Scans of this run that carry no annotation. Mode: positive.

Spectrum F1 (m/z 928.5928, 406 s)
strong (>30%): 734.565
medium (5-30%): 184.072 283.050 343.019 355.070 356.066 357.068 358.062 371.099 372.098 373.100 374.095 429.083 430.085 431.084 432.090 447.117 760.572 893.231 928.595
weak (<5%): 375.103 433.084 445.117 448.117 794.594

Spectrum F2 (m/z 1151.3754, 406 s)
strong (>30%): 760.580 782.562
medium (5-30%): 184.072 723.489 761.584 783.569
weak (<5%): 762.581

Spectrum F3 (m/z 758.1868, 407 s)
strong (>30%): 184.074
medium (5-30%): 185.077

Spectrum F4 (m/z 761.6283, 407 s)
strong (>30%): 184.073 185.076
medium (5-30%): 125.000 184.963 759.143
weak (<5%): 86.098 497.341

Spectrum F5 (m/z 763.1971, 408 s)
strong (>30%): 184.073 185.076
medium (5-30%): 186.078

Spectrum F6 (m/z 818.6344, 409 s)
strong (>30%): 760.581
medium (5-30%): 184.074

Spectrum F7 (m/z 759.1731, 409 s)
strong (>30%): 184.074
medium (5-30%): 185.076

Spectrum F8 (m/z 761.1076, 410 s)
strong (>30%): 184.074
medium (5-30%): 125.000 185.076 759.138

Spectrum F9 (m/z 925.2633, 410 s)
strong (>30%): 925.269
medium (5-30%): 281.050 355.071 356.071 371.102 372.103 429.088 430.087 445.118 446.123 890.231
weak (<5%): 184.074 207.036 221.086 223.063 266.997 267.997 282.052 297.081 298.095 341.017 342.016 415.029 503.103 504.116 519.142 520.146 578.129 652.142 668.171 836.614

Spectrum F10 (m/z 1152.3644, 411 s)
strong (>30%): 760.581 761.586 782.566 783.569 784.578 1152.359
medium (5-30%): 184.073 762.587
weak (<5%): 724.500

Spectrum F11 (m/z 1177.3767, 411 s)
strong (>30%): 760.582 834.599
medium (5-30%): 184.073 761.585 835.601
weak (<5%): 1177.370

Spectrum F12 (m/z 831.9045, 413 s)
strong (>30%): 184.073 810.596 811.598
medium (5-30%): 185.076 773.585 812.604

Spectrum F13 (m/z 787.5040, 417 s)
strong (>30%): 184.073 185.076
medium (5-30%): 125.000 184.963 525.372 785.072
weak (<5%): 86.098

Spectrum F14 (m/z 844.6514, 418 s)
strong (>30%): 786.596
medium (5-30%): 184.074 844.649

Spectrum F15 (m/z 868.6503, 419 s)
strong (>30%): 810.598
medium (5-30%): 184.073 868.651

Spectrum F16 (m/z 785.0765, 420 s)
strong (>30%): 184.073
medium (5-30%): 185.076 760.584 782.564 783.571
weak (<5%): 761.580

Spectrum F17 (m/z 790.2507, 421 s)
strong (>30%): 184.073 185.076 186.078
medium (5-30%): 187.080 605.545 775.596 776.597 786.597 787.597
weak (<5%): 788.601

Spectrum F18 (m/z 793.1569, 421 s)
strong (>30%): 651.532 652.533
medium (5-30%): 184.073 782.580 786.600

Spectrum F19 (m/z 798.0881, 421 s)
strong (>30%): 184.073 786.595 787.599
medium (5-30%): 625.513 626.518 749.507 750.510 788.607 798.087
weak (<5%): 185.076

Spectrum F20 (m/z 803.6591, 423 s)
strong (>30%): 803.657
medium (5-30%): 184.073 745.593 786.597
weak (<5%): 604.536 785.647 787.600

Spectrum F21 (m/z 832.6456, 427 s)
strong (>30%): 774.597
medium (5-30%): 184.073 649.514 773.505

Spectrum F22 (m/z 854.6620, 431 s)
strong (>30%): 796.617
medium (5-30%): 184.074 854.653

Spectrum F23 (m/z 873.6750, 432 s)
strong (>30%): 815.623 873.666
medium (5-30%): 184.073 814.620

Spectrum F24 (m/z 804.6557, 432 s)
strong (>30%): 746.601
medium (5-30%): 184.073 253.089 804.653

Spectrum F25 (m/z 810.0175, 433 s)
strong (>30%): 184.074
medium (5-30%): 626.516 750.503

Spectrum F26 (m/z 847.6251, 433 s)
strong (>30%): 184.072 789.604
medium (5-30%): 185.076 788.601

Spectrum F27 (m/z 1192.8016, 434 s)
strong (>30%): 1192.794
medium (5-30%): 259.168 812.611 1007.582 1063.644 1119.705
weak (<5%): 184.072 534.522 552.533 553.532 759.644 760.651 785.463 786.593 787.599 813.620 834.594 841.523 897.579 899.601 989.562 1175.760 1188.937

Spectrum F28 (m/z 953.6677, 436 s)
strong (>30%): 759.634
medium (5-30%): 184.073 953.656

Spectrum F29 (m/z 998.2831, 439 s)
strong (>30%): 998.285
medium (5-30%): 281.052 341.018 355.071 371.101 429.090 445.120 503.105 963.251
weak (<5%): 207.032 223.064 266.998 297.083 519.138 725.165 762.603 963.307

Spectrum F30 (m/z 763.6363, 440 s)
strong (>30%): 184.073 185.077
medium (5-30%): 761.148
weak (<5%): 125.000

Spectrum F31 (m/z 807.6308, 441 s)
strong (>30%): 807.628
medium (5-30%): 624.564 748.556
weak (<5%): 184.072 579.531 720.541 749.606

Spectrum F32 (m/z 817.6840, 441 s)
strong (>30%): 184.073 759.632 817.672
medium (5-30%): 759.559

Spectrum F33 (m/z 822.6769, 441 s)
strong (>30%): 184.073 764.604
medium (5-30%): 763.601

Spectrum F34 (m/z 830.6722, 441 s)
strong (>30%): 772.618 830.670
medium (5-30%): 184.073

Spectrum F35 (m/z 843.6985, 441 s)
strong (>30%): 785.650
medium (5-30%): 184.073 843.696

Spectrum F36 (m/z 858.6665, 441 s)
strong (>30%): 800.612
medium (5-30%): 184.073 858.663

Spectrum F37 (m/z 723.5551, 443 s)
strong (>30%): 582.542 723.561
medium (5-30%): 579.530 580.535 581.538

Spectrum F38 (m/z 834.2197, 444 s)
strong (>30%): 355.070 371.101 834.214
medium (5-30%): 184.074 281.051 341.016 429.085 445.120 650.576 651.588 774.569 775.580
weak (<5%): 223.062 266.998 297.079 299.057 447.100 503.100 651.525 775.507 776.602 811.675

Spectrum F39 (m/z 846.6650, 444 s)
strong (>30%): 788.612
medium (5-30%): 184.074 846.655

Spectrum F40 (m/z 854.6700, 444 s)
strong (>30%): 796.618
medium (5-30%): 184.073 854.669

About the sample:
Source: Homo sapiens
Study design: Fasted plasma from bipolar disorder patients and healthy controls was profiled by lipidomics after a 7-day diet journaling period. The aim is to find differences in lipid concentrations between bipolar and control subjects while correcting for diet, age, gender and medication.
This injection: material: fasted plasma; clinical group: bipolar disorder (type I); method: positive mode QTOF
Project: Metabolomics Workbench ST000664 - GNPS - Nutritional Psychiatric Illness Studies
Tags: Metabolomics Workbench, ST000664, MS analysis
Accession: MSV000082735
